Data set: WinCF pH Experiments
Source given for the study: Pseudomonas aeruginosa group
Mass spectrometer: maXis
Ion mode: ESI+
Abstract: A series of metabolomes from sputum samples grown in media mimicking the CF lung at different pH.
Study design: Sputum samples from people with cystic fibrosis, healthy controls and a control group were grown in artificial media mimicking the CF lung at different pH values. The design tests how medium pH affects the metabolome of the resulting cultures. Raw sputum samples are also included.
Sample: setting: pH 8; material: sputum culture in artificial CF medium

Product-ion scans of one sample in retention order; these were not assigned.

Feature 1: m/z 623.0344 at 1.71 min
[623.030: 96 / 558.012: 21 / 555.943: 26 / 541.037: 28 / 540.008: 100 / 539.494: 25 / 537.985: 28 / 490.809: 27 / 478.987: 23 / 477.990: 23 / 476.992: 20 / 465.909: 30 / 458.005: 23 / 437.880: 19 / 417.959: 32 / 415.983: 26 / 415.095: 19 / 415.010: 23 / 414.835: 30 / 414.014: 24 / 375.006: 23 / 374.079: 26 / 371.064: 46 / 249.067: 30 / 205.109: 41 / 123.990: 29 / 112.052: 39 / 100.016: 21]

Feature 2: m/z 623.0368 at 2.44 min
[623.028: 100 / 566.283: 22 / 558.035: 20 / 540.103: 26 / 540.011: 53 / 485.153: 24 / 478.934: 24 / 477.989: 48 / 444.066: 26 / 413.961: 19 / 393.048: 26 / 348.083: 24 / 347.703: 19 / 345.043: 24 / 341.240: 23 / 337.205: 21 / 331.965: 33 / 315.967: 21 / 312.184: 19 / 297.192: 19 / 291.942: 21 / 257.137: 22 / 152.057: 33 / 150.080: 21 / 148.041: 24 / 136.060: 19 / 128.107: 21 / 112.056: 27]

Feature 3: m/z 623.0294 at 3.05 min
[623.024: 100 / 613.277: 23 / 568.262: 24 / 558.038: 31 / 557.993: 24 / 540.014: 39 / 532.875: 20 / 478.995: 22 / 463.231: 19 / 457.031: 22 / 444.732: 25 / 444.166: 23 / 427.715: 26 / 414.965: 19 / 360.107: 22 / 354.257: 20 / 350.947: 20 / 323.989: 19 / 314.157: 22 / 311.082: 22 / 266.158: 20 / 263.109: 24 / 262.152: 30 / 244.133: 29 / 232.930: 21 / 130.070: 21 / 115.085: 24 / 109.028: 22]

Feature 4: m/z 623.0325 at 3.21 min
[619.420: 45 / 597.169: 53 / 569.256: 43 / 566.419: 68 / 558.031: 100 / 546.747: 54 / 540.004: 96 / 529.127: 56 / 499.562: 60 / 476.987: 43 / 472.266: 54 / 458.217: 47 / 456.877: 44 / 440.946: 46 / 421.166: 61 / 414.139: 50 / 382.235: 48 / 376.817: 53 / 329.136: 51 / 301.995: 61 / 299.128: 55 / 298.684: 63 / 289.041: 51 / 274.828: 45 / 185.089: 56 / 181.057: 66 / 152.056: 48 / 148.012: 52]

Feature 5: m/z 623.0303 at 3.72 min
[623.034: 100 / 590.350: 37 / 560.019: 31 / 558.167: 30 / 558.019: 41 / 551.023: 39 / 548.525: 30 / 539.993: 45 / 532.238: 36 / 477.994: 64 / 470.196: 32 / 458.967: 30 / 447.083: 28 / 425.261: 38 / 415.977: 33 / 410.962: 36 / 397.225: 34 / 393.297: 28 / 387.113: 28 / 365.179: 34 / 327.987: 28 / 322.181: 29 / 298.184: 38 / 215.104: 37 / 192.157: 33 / 182.100: 36 / 173.089: 42 / 94.070: 35]

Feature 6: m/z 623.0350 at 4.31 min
[623.031: 100 / 620.297: 48 / 583.209: 40 / 562.880: 35 / 558.038: 46 / 539.997: 48 / 532.228: 33 / 527.104: 28 / 518.197: 38 / 462.050: 28 / 446.217: 28 / 442.994: 34 / 437.201: 41 / 416.006: 31 / 415.966: 46 / 404.904: 31 / 393.989: 28 / 373.975: 31 / 363.047: 31 / 355.201: 30 / 351.069: 28 / 344.737: 33 / 329.215: 27 / 208.129: 33 / 202.977: 29 / 163.063: 34 / 152.137: 27 / 110.070: 30]

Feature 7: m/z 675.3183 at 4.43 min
[663.227: 11 / 658.077: 10 / 614.688: 10 / 583.206: 10 / 576.920: 11 / 557.159: 14 / 548.229: 13 / 485.155: 12 / 470.012: 15 / 454.232: 15 / 439.199: 16 / 438.204: 11 / 437.253: 20 / 437.194: 100 / 426.037: 10 / 423.898: 13 / 407.108: 10 / 392.817: 11 / 386.137: 10 / 326.162: 10 / 322.260: 10 / 311.171: 10 / 280.183: 17 / 262.115: 15 / 259.198: 12 / 258.095: 13 / 137.009: 10 / 120.080: 13]

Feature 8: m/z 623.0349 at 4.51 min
[623.042: 100 / 621.055: 15 / 614.002: 13 / 586.122: 16 / 558.006: 26 / 540.004: 24 / 517.316: 14 / 512.863: 13 / 477.972: 17 / 437.256: 19 / 437.213: 32 / 435.085: 16 / 422.094: 15 / 416.972: 13 / 361.285: 12 / 354.935: 18 / 351.957: 18 / 331.959: 27 / 288.927: 16 / 286.863: 12 / 245.927: 13 / 244.197: 14 / 233.158: 13 / 174.018: 21 / 164.929: 19 / 158.016: 14 / 129.097: 16 / 121.027: 17]

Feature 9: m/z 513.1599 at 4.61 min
[513.165: 100 / 510.270: 16 / 477.212: 10 / 472.249: 9 / 465.418: 7 / 461.136: 8 / 455.230: 7 / 441.325: 11 / 439.181: 13 / 431.133: 8 / 416.005: 10 / 410.751: 8 / 353.056: 9 / 351.255: 13 / 345.231: 8 / 325.980: 8 / 312.946: 9 / 295.136: 13 / 294.003: 9 / 290.083: 7 / 282.185: 7 / 272.152: 8 / 258.016: 7 / 257.101: 7 / 231.091: 11 / 209.134: 9 / 187.144: 9 / 102.053: 9]

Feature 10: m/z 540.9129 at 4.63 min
[540.918: 43 / 538.915: 23 / 444.926: 13 / 442.926: 13 / 415.008: 12 / 382.034: 16 / 381.085: 16 / 381.028: 53 / 380.029: 19 / 379.029: 34 / 376.230: 13 / 371.177: 16 / 365.030: 12 / 355.943: 15 / 354.945: 100 / 353.951: 22 / 352.947: 46 / 293.135: 12 / 274.022: 15 / 258.294: 14 / 227.942: 12 / 211.073: 19 / 210.068: 23 / 203.047: 12 / 195.094: 13 / 177.050: 12 / 153.003: 19 / 121.026: 14]

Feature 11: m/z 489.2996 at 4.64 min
[489.305: 100 / 481.311: 20 / 470.397: 19 / 470.295: 60 / 454.149: 20 / 432.285: 22 / 424.981: 19 / 414.252: 33 / 413.314: 37 / 413.264: 33 / 396.008: 21 / 395.247: 19 / 378.014: 17 / 364.218: 18 / 361.998: 17 / 355.226: 17 / 344.983: 21 / 338.121: 24 / 330.695: 23 / 280.162: 24 / 279.155: 19 / 262.909: 17 / 261.184: 19 / 240.995: 20 / 213.209: 23 / 152.058: 18 / 151.099: 23 / 117.060: 29]

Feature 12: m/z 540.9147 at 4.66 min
[540.916: 51 / 538.915: 16 / 459.946: 5 / 444.924: 7 / 442.943: 7 / 382.033: 11 / 381.079: 7 / 381.030: 56 / 380.035: 21 / 379.032: 70 / 356.942: 3 / 355.946: 18 / 355.005: 4 / 354.946: 100 / 353.990: 4 / 353.948: 17 / 352.949: 95 / 307.154: 3 / 299.108: 5 / 290.973: 3 / 274.025: 7 / 230.043: 4 / 210.067: 21 / 202.952: 11 / 201.955: 4 / 200.954: 11 / 182.070: 3 / 153.000: 25]

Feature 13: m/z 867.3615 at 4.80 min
[752.339: 6 / 674.063: 7 / 619.875: 6 / 614.507: 8 / 609.158: 7 / 605.552: 6 / 600.787: 8 / 595.008: 9 / 591.184: 7 / 456.189: 9 / 455.183: 9 / 454.167: 14 / 453.163: 100 / 450.028: 9 / 447.073: 11 / 438.219: 10 / 386.877: 8 / 349.149: 10 / 268.263: 9 / 265.179: 9 / 265.157: 6 / 250.171: 10 / 249.176: 9 / 223.130: 7 / 217.072: 8 / 199.146: 8 / 193.042: 9 / 120.092: 9]

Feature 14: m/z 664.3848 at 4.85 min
[577.529: 10 / 566.973: 10 / 547.124: 12 / 546.213: 9 / 545.145: 11 / 480.911: 10 / 474.161: 10 / 461.076: 9 / 460.005: 12 / 439.203: 9 / 438.191: 10 / 437.189: 100 / 410.345: 9 / 379.159: 9 / 353.132: 14 / 343.302: 9 / 325.134: 9 / 324.142: 14 / 292.179: 11 / 250.177: 20 / 221.074: 14 / 218.149: 10 / 197.076: 10 / 183.056: 11 / 175.071: 10 / 156.072: 13 / 153.072: 11 / 120.090: 10]

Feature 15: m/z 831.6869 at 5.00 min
[831.686: 13 / 808.472: 7 / 718.224: 8 / 663.880: 9 / 658.870: 9 / 643.990: 7 / 639.785: 9 / 634.292: 7 / 630.597: 7 / 621.967: 8 / 601.949: 10 / 596.873: 8 / 461.888: 8 / 449.140: 6 / 438.221: 6 / 438.188: 7 / 437.178: 17 / 415.230: 10 / 340.234: 7 / 267.139: 11 / 263.125: 8 / 249.063: 9 / 187.085: 10 / 185.078: 13 / 184.075: 100 / 133.084: 9 / 129.053: 10 / 104.104: 11]

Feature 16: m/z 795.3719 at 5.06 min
[763.452: 10 / 734.933: 12 / 720.210: 10 / 673.103: 12 / 604.647: 16 / 566.248: 13 / 440.199: 16 / 439.240: 10 / 439.181: 10 / 438.272: 19 / 438.193: 37 / 437.193: 100 / 434.835: 13 / 432.231: 12 / 404.978: 13 / 382.230: 10 / 382.157: 12 / 381.151: 12 / 381.054: 11 / 380.115: 19 / 377.759: 10 / 365.140: 10 / 324.793: 13 / 259.090: 14 / 229.098: 11 / 210.998: 10 / 185.079: 14 / 138.062: 14]

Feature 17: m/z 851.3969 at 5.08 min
[808.158: 5 / 701.313: 6 / 663.637: 5 / 571.197: 7 / 536.380: 4 / 511.197: 4 / 510.088: 5 / 441.881: 4 / 439.193: 11 / 438.286: 6 / 438.190: 36 / 437.824: 4 / 437.534: 6 / 437.306: 12 / 437.190: 100 / 436.843: 4 / 436.814: 4 / 416.213: 5 / 407.041: 4 / 328.015: 5 / 276.124: 4 / 219.127: 4 / 207.135: 6 / 186.080: 4 / 173.067: 6 / 158.966: 5 / 157.089: 4 / 119.086: 5]

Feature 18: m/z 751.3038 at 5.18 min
[613.282: 9 / 606.576: 12 / 591.964: 11 / 553.143: 11 / 525.832: 15 / 511.122: 10 / 492.819: 11 / 477.222: 10 / 456.339: 8 / 455.163: 9 / 453.253: 8 / 438.196: 16 / 437.451: 9 / 437.193: 100 / 420.804: 9 / 414.900: 12 / 395.230: 11 / 367.248: 9 / 367.187: 9 / 355.238: 10 / 338.099: 8 / 337.225: 10 / 337.108: 12 / 300.843: 9 / 260.141: 10 / 184.082: 15 / 166.041: 14 / 129.049: 9]

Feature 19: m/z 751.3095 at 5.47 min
[710.378: 6 / 672.425: 5 / 661.077: 7 / 603.155: 6 / 491.122: 5 / 475.951: 7 / 454.179: 8 / 453.162: 10 / 438.190: 22 / 437.897: 5 / 437.195: 100 / 436.941: 12 / 436.733: 5 / 427.025: 5 / 415.205: 5 / 365.138: 6 / 355.190: 6 / 338.269: 6 / 337.237: 9 / 337.104: 11 / 319.195: 7 / 295.106: 5 / 265.219: 7 / 263.164: 5 / 204.092: 6 / 186.064: 5 / 129.050: 8 / 120.084: 11]

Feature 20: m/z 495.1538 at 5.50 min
[495.151: 100 / 459.183: 19 / 458.214: 11 / 453.135: 16 / 438.181: 12 / 437.196: 21 / 409.195: 11 / 385.140: 11 / 380.171: 11 / 376.965: 11 / 375.168: 15 / 365.054: 12 / 337.220: 10 / 332.408: 10 / 326.933: 10 / 317.092: 10 / 308.867: 11 / 301.212: 15 / 293.211: 12 / 258.030: 12 / 253.108: 15 / 189.001: 12 / 184.070: 35 / 182.006: 12 / 149.132: 13 / 142.033: 13 / 137.134: 11 / 127.072: 13]

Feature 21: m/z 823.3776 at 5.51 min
[652.260: 7 / 569.082: 7 / 530.891: 7 / 526.831: 6 / 497.916: 7 / 455.168: 8 / 453.182: 10 / 439.199: 18 / 438.198: 50 / 437.291: 6 / 437.192: 100 / 421.057: 9 / 419.904: 6 / 416.214: 16 / 415.218: 8 / 410.187: 12 / 409.172: 10 / 406.133: 7 / 390.213: 8 / 389.197: 13 / 388.179: 7 / 378.893: 11 / 310.164: 8 / 294.952: 9 / 204.077: 9 / 194.035: 7 / 184.069: 7 / 179.068: 7]

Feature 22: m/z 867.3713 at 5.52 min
[823.848: 3 / 759.252: 3 / 645.029: 3 / 639.754: 3 / 605.538: 3 / 604.663: 4 / 510.214: 3 / 456.174: 8 / 455.290: 5 / 455.166: 9 / 454.340: 3 / 454.298: 5 / 454.168: 28 / 453.341: 3 / 453.167: 100 / 452.715: 4 / 444.782: 4 / 437.200: 13 / 437.027: 3 / 435.798: 4 / 422.849: 4 / 395.250: 3 / 355.935: 4 / 337.252: 3 / 313.286: 5 / 305.213: 4 / 282.152: 4 / 237.117: 3]

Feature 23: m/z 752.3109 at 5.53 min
[694.545: 7 / 646.681: 5 / 631.036: 7 / 606.556: 6 / 540.232: 5 / 495.288: 6 / 455.215: 11 / 452.918: 6 / 447.246: 5 / 439.215: 7 / 438.201: 29 / 437.272: 8 / 437.189: 100 / 437.043: 6 / 415.710: 9 / 409.161: 5 / 401.220: 5 / 339.186: 7 / 337.154: 6 / 337.106: 9 / 335.262: 7 / 313.263: 6 / 281.138: 6 / 242.959: 6 / 205.095: 5 / 184.068: 5 / 179.121: 6 / 111.044: 6]

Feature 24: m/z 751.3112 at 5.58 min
[709.382: 5 / 461.786: 6 / 456.207: 5 / 455.214: 6 / 454.168: 5 / 453.156: 7 / 439.202: 14 / 438.249: 5 / 438.198: 36 / 437.193: 100 / 434.177: 6 / 419.098: 7 / 416.218: 6 / 415.213: 11 / 372.885: 6 / 339.183: 7 / 338.104: 5 / 337.106: 9 / 336.260: 6 / 334.292: 10 / 279.215: 6 / 226.926: 5 / 216.064: 8 / 184.087: 5 / 165.161: 6 / 147.116: 5 / 135.077: 5 / 120.090: 6]

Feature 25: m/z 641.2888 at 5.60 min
[454.311: 16 / 437.193: 22 / 436.196: 15 / 435.706: 18 / 435.190: 17 / 434.682: 37 / 434.231: 30 / 434.183: 98 / 415.222: 15 / 369.128: 15 / 368.153: 42 / 367.692: 18 / 367.655: 33 / 367.207: 17 / 367.147: 100 / 345.261: 15 / 301.112: 37 / 300.110: 25 / 281.134: 16 / 251.850: 16 / 246.095: 16 / 236.083: 15 / 233.078: 15 / 230.241: 14 / 228.227: 15 / 225.189: 16 / 134.095: 20 / 122.140: 15]

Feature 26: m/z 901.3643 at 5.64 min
[790.156: 6 / 743.116: 6 / 622.219: 6 / 594.815: 8 / 582.273: 6 / 507.135: 6 / 501.132: 6 / 490.315: 9 / 489.141: 17 / 489.005: 8 / 488.168: 26 / 487.257: 5 / 487.159: 100 / 484.300: 7 / 467.179: 7 / 445.331: 6 / 443.153: 6 / 438.215: 8 / 437.188: 11 / 413.209: 5 / 406.305: 9 / 374.917: 6 / 335.204: 8 / 308.182: 8 / 304.886: 8 / 277.133: 8 / 239.052: 8 / 173.109: 7]

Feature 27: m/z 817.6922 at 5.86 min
[817.685: 13 / 759.582: 12 / 724.240: 12 / 592.230: 11 / 543.346: 16 / 529.004: 10 / 498.350: 12 / 498.257: 11 / 491.135: 12 / 453.170: 10 / 438.187: 11 / 438.150: 12 / 437.202: 11 / 428.299: 10 / 414.180: 10 / 408.178: 13 / 404.276: 15 / 401.188: 10 / 387.222: 11 / 210.046: 13 / 196.098: 14 / 186.075: 9 / 185.075: 23 / 184.074: 100 / 158.023: 15 / 133.072: 10 / 131.858: 13 / 98.986: 14]

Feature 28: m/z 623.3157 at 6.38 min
[623.321: 64 / 587.277: 36 / 571.806: 38 / 558.017: 67 / 540.011: 100 / 518.315: 38 / 483.364: 35 / 401.184: 41 / 366.154: 38 / 365.144: 37 / 353.277: 38 / 353.210: 56 / 342.299: 41 / 341.302: 62 / 322.327: 42 / 322.271: 70 / 319.311: 37 / 309.167: 40 / 292.870: 36 / 285.031: 50 / 284.900: 36 / 284.042: 37 / 283.016: 85 / 263.209: 38 / 242.287: 36 / 184.075: 57 / 165.082: 39 / 164.918: 36]

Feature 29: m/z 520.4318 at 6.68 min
[517.383: 9 / 517.175: 8 / 479.091: 7 / 467.368: 7 / 322.238: 7 / 301.132: 7 / 279.157: 6 / 264.284: 6 / 244.262: 7 / 243.289: 28 / 243.126: 8 / 242.282: 70 / 242.033: 10 / 241.150: 6 / 241.103: 7 / 227.216: 7 / 220.165: 7 / 184.074: 100 / 180.806: 8 / 155.101: 8 / 149.023: 12 / 141.160: 6 / 141.122: 9 / 133.084: 7 / 125.003: 7 / 124.087: 7 / 104.108: 23 / 96.976: 8]

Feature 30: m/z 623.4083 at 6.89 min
[621.372: 19 / 598.987: 18 / 563.335: 19 / 551.196: 21 / 483.405: 23 / 449.751: 21 / 357.144: 19 / 353.260: 28 / 352.953: 19 / 342.216: 37 / 341.207: 100 / 331.217: 21 / 325.236: 39 / 323.251: 78 / 323.198: 35 / 321.685: 21 / 321.297: 19 / 321.235: 36 / 301.151: 24 / 298.228: 23 / 235.199: 18 / 184.076: 18 / 182.118: 22 / 173.068: 22 / 155.014: 25 / 133.086: 20 / 126.048: 19 / 102.057: 19]

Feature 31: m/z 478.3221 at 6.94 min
[478.320: 100 / 463.335: 9 / 463.282: 9 / 462.286: 12 / 417.171: 9 / 379.230: 8 / 373.196: 9 / 365.263: 9 / 349.221: 8 / 331.173: 10 / 287.972: 11 / 286.015: 10 / 276.998: 11 / 270.313: 11 / 265.271: 9 / 263.238: 9 / 244.194: 10 / 240.108: 11 / 239.145: 9 / 221.216: 8 / 175.116: 11 / 142.934: 10 / 140.066: 8 / 133.082: 11 / 130.983: 8 / 129.099: 10 / 123.119: 14 / 112.075: 11]

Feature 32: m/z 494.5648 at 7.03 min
[494.561: 100 / 479.374: 10 / 452.377: 10 / 437.318: 10 / 437.247: 11 / 395.657: 11 / 342.309: 10 / 333.198: 12 / 321.234: 13 / 300.209: 14 / 293.206: 10 / 280.262: 12 / 265.261: 12 / 256.296: 11 / 256.267: 10 / 251.066: 11 / 239.151: 12 / 234.178: 11 / 229.072: 11 / 215.086: 12 / 191.073: 12 / 159.097: 10 / 145.115: 13 / 140.061: 13 / 133.083: 25 / 132.056: 13 / 122.100: 14 / 111.116: 12]

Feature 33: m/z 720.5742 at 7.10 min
[605.562: 4 / 578.512: 9 / 577.519: 33 / 572.342: 4 / 483.353: 4 / 392.315: 9 / 390.285: 6 / 381.255: 4 / 376.300: 4 / 363.300: 6 / 361.272: 4 / 349.261: 4 / 341.305: 5 / 318.271: 5 / 283.281: 4 / 239.233: 4 / 219.133: 4 / 207.098: 4 / 185.074: 12 / 184.072: 100 / 177.107: 5 / 164.092: 5 / 151.150: 5 / 149.136: 4 / 123.119: 4 / 119.081: 5 / 111.111: 4 / 83.912: 5]

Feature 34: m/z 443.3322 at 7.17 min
[443.331: 100 / 440.792: 8 / 397.134: 9 / 382.212: 10 / 370.344: 8 / 366.353: 8 / 363.199: 7 / 343.240: 9 / 342.320: 8 / 324.042: 8 / 321.257: 11 / 312.250: 9 / 301.043: 8 / 285.202: 11 / 264.266: 10 / 261.126: 9 / 260.138: 9 / 258.049: 8 / 252.153: 8 / 227.156: 9 / 205.195: 8 / 188.160: 8 / 165.110: 8 / 159.017: 8 / 158.038: 7 / 154.930: 8 / 142.130: 8 / 130.138: 8]

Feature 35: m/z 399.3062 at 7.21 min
[399.306: 100 / 397.295: 11 / 362.266: 12 / 361.200: 12 / 357.236: 14 / 338.355: 10 / 337.205: 10 / 319.197: 9 / 314.206: 9 / 313.220: 11 / 312.376: 9 / 310.780: 11 / 282.288: 9 / 264.269: 11 / 240.033: 10 / 227.078: 10 / 217.102: 9 / 208.132: 12 / 184.073: 16 / 181.026: 9 / 167.108: 13 / 163.013: 11 / 151.111: 13 / 145.102: 13 / 140.078: 13 / 133.099: 10 / 125.001: 10 / 122.102: 12]

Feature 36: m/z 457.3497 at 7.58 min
[457.350: 100 / 438.325: 6 / 433.097: 4 / 367.332: 5 / 326.320: 7 / 325.306: 12 / 324.347: 4 / 318.925: 4 / 312.216: 3 / 273.226: 4 / 265.261: 4 / 254.291: 4 / 212.233: 4 / 198.216: 3 / 196.090: 5 / 188.071: 5 / 175.159: 5 / 174.149: 29 / 173.141: 4 / 156.145: 3 / 149.136: 4 / 144.075: 4 / 130.052: 4 / 121.107: 5 / 116.111: 4 / 114.094: 4 / 113.105: 4 / 101.056: 3]

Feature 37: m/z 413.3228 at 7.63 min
[413.324: 100 / 411.373: 13 / 407.681: 9 / 356.270: 6 / 326.247: 6 / 326.179: 7 / 319.262: 6 / 313.204: 7 / 291.304: 8 / 269.115: 7 / 264.268: 13 / 258.036: 9 / 256.258: 6 / 250.257: 10 / 231.144: 7 / 184.071: 13 / 179.894: 7 / 166.128: 8 / 162.943: 8 / 157.098: 7 / 150.089: 7 / 147.113: 7 / 139.114: 6 / 129.095: 10 / 124.992: 7 / 120.053: 9 / 119.084: 8 / 107.082: 7]

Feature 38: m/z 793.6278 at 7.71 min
[791.642: 9 / 791.607: 10 / 735.540: 9 / 655.577: 8 / 633.500: 9 / 606.562: 18 / 495.400: 14 / 408.305: 15 / 407.293: 12 / 406.297: 11 / 341.303: 15 / 313.260: 8 / 290.223: 8 / 266.170: 14 / 264.158: 15 / 250.177: 47 / 237.166: 12 / 236.159: 28 / 221.174: 29 / 220.174: 15 / 186.077: 19 / 185.078: 15 / 184.073: 100 / 184.039: 9 / 164.067: 9 / 154.095: 8 / 117.905: 9 / 109.099: 9]

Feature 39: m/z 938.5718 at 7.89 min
[690.955: 3 / 669.303: 4 / 631.624: 3 / 618.223: 4 / 570.242: 3 / 557.482: 3 / 555.250: 12 / 554.381: 4 / 554.336: 3 / 554.257: 26 / 553.257: 100 / 550.369: 4 / 531.247: 4 / 453.103: 3 / 408.338: 4 / 407.332: 11 / 404.311: 3 / 319.250: 3 / 307.014: 4 / 303.208: 3 / 301.139: 5 / 300.343: 5 / 299.344: 4 / 298.352: 3 / 255.233: 3 / 204.089: 4 / 155.978: 3 / 133.093: 3]

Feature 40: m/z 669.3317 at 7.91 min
[669.338: 100 / 614.272: 14 / 613.264: 84 / 558.208: 16 / 557.192: 26 / 507.413: 11 / 494.511: 12 / 369.183: 80 / 353.196: 16 / 341.295: 10 / 314.116: 13 / 313.112: 11 / 286.307: 13 / 284.290: 11 / 213.239: 12 / 211.160: 13 / 204.091: 16 / 199.034: 11 / 193.158: 12 / 191.133: 12 / 184.072: 11 / 181.019: 17 / 180.171: 11 / 149.182: 12 / 149.029: 14 / 137.111: 11 / 107.090: 15 / 100.071: 13]

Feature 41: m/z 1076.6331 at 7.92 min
[1018.598: 9 / 811.736: 9 / 787.656: 8 / 786.602: 11 / 785.593: 10 / 782.638: 10 / 782.558: 11 / 780.559: 11 / 722.695: 10 / 720.594: 9 / 703.433: 8 / 693.310: 21 / 692.393: 8 / 692.315: 51 / 691.313: 100 / 674.844: 8 / 606.072: 8 / 603.364: 9 / 582.254: 10 / 544.445: 9 / 445.340: 9 / 382.076: 11 / 313.274: 9 / 308.092: 9 / 251.198: 8 / 251.110: 7 / 250.176: 9 / 184.076: 9]

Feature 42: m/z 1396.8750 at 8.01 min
[1365.107: 9 / 1361.841: 9 / 1289.746: 13 / 1282.582: 9 / 1246.554: 8 / 1230.493: 15 / 813.674: 11 / 780.554: 10 / 764.499: 10 / 762.594: 28 / 761.698: 10 / 761.591: 48 / 761.505: 10 / 760.692: 11 / 760.586: 100 / 759.562: 41 / 758.672: 9 / 758.567: 44 / 756.528: 8 / 734.548: 8 / 732.610: 9 / 717.266: 10 / 600.570: 11 / 359.146: 10 / 185.065: 8 / 184.068: 12 / 124.097: 17 / 124.091: 11]

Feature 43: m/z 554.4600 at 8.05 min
[552.474: 16 / 507.590: 12 / 436.482: 11 / 433.323: 13 / 420.175: 12 / 327.182: 13 / 322.176: 11 / 315.200: 11 / 299.292: 17 / 291.113: 11 / 287.003: 12 / 286.305: 21 / 270.312: 11 / 255.084: 12 / 239.146: 12 / 223.065: 12 / 209.030: 12 / 201.083: 11 / 195.102: 11 / 191.862: 14 / 177.111: 19 / 155.179: 12 / 153.161: 11 / 142.943: 11 / 141.165: 13 / 135.095: 12 / 134.088: 21 / 133.085: 100]

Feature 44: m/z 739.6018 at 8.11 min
[736.568: 11 / 683.485: 9 / 682.480: 10 / 601.521: 13 / 600.504: 11 / 599.500: 9 / 558.492: 15 / 449.477: 11 / 424.289: 10 / 383.301: 9 / 382.303: 34 / 381.297: 71 / 357.155: 12 / 355.186: 12 / 351.288: 19 / 351.252: 9 / 250.171: 15 / 237.169: 9 / 221.174: 9 / 204.091: 11 / 186.079: 10 / 185.077: 35 / 184.072: 100 / 147.082: 10 / 142.028: 11 / 132.068: 11 / 131.949: 10 / 109.099: 9]

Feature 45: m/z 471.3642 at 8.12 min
[471.364: 100 / 469.508: 5 / 468.501: 5 / 465.170: 6 / 405.311: 5 / 401.232: 8 / 384.301: 6 / 381.295: 5 / 335.338: 8 / 331.209: 6 / 324.292: 5 / 313.171: 5 / 254.253: 5 / 253.253: 4 / 233.224: 10 / 231.140: 5 / 201.047: 5 / 188.073: 6 / 184.098: 5 / 175.142: 5 / 165.112: 5 / 149.129: 6 / 129.142: 5 / 121.070: 5 / 113.115: 6 / 107.086: 7 / 98.984: 6 / 95.094: 5]

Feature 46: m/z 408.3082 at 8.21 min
[399.963: 11 / 278.229: 9 / 266.176: 15 / 265.253: 9 / 264.263: 20 / 251.182: 14 / 250.232: 9 / 250.176: 100 / 236.165: 21 / 221.201: 10 / 221.172: 18 / 220.167: 13 / 208.135: 8 / 206.152: 24 / 193.153: 10 / 192.136: 9 / 184.072: 35 / 179.127: 10 / 178.151: 9 / 178.120: 41 / 166.087: 10 / 164.105: 20 / 150.090: 30 / 140.068: 8 / 137.075: 10 / 136.076: 12 / 122.055: 9 / 108.041: 10]

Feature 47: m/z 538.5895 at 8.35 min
[538.588: 100 / 536.834: 13 / 536.573: 24 / 536.316: 12 / 508.459: 10 / 401.777: 13 / 398.413: 10 / 398.294: 9 / 397.438: 11 / 397.373: 16 / 388.258: 9 / 385.236: 11 / 377.326: 13 / 336.318: 10 / 286.287: 10 / 284.299: 9 / 282.312: 16 / 282.278: 10 / 202.034: 10 / 200.132: 13 / 185.089: 12 / 177.115: 10 / 173.020: 9 / 167.108: 11 / 149.027: 10 / 140.071: 18 / 137.134: 14 / 130.067: 9]

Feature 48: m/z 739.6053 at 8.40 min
[682.464: 4 / 668.512: 2 / 603.539: 2 / 480.536: 3 / 454.495: 1 / 445.336: 2 / 384.718: 2 / 384.270: 2 / 383.304: 4 / 382.301: 25 / 381.298: 100 / 380.213: 2 / 379.327: 1 / 369.415: 2 / 366.136: 2 / 284.152: 2 / 279.919: 2 / 266.181: 2 / 245.238: 1 / 213.831: 2 / 211.111: 1 / 188.079: 2 / 186.078: 4 / 185.078: 5 / 184.071: 30 / 171.143: 2 / 160.152: 2 / 145.115: 2]

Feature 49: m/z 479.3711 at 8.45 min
[479.371: 72 / 470.444: 57 / 453.432: 42 / 420.339: 92 / 419.353: 84 / 419.303: 52 / 395.410: 46 / 365.294: 42 / 335.304: 38 / 333.280: 36 / 288.773: 45 / 284.304: 36 / 282.317: 59 / 264.259: 50 / 258.283: 81 / 256.268: 90 / 254.285: 100 / 240.127: 61 / 228.231: 39 / 210.125: 41 / 201.042: 48 / 179.098: 44 / 152.062: 47 / 138.063: 49 / 134.997: 38 / 105.072: 42 / 97.107: 54 / 93.070: 51]

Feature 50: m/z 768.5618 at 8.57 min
[725.506: 9 / 725.411: 8 / 628.541: 7 / 627.523: 12 / 625.624: 9 / 624.500: 6 / 605.550: 6 / 495.577: 7 / 494.569: 10 / 367.335: 6 / 341.327: 7 / 335.298: 6 / 313.277: 6 / 275.190: 6 / 259.247: 6 / 186.078: 6 / 185.126: 6 / 185.075: 10 / 184.106: 8 / 184.071: 100 / 183.871: 7 / 183.112: 7 / 164.007: 21 / 162.961: 8 / 146.977: 10 / 143.096: 6 / 104.108: 6 / 98.057: 6]

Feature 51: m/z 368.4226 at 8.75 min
[368.422: 100 / 366.290: 12 / 353.355: 12 / 352.346: 14 / 348.334: 10 / 343.228: 9 / 322.401: 12 / 311.179: 11 / 267.814: 11 / 265.263: 14 / 264.260: 20 / 235.198: 9 / 223.129: 10 / 217.113: 10 / 184.076: 13 / 177.848: 16 / 177.168: 9 / 175.134: 13 / 173.151: 11 / 141.067: 10 / 127.065: 9 / 125.005: 13 / 123.123: 12 / 123.084: 11 / 121.096: 12 / 112.077: 12 / 110.058: 19 / 99.049: 15]
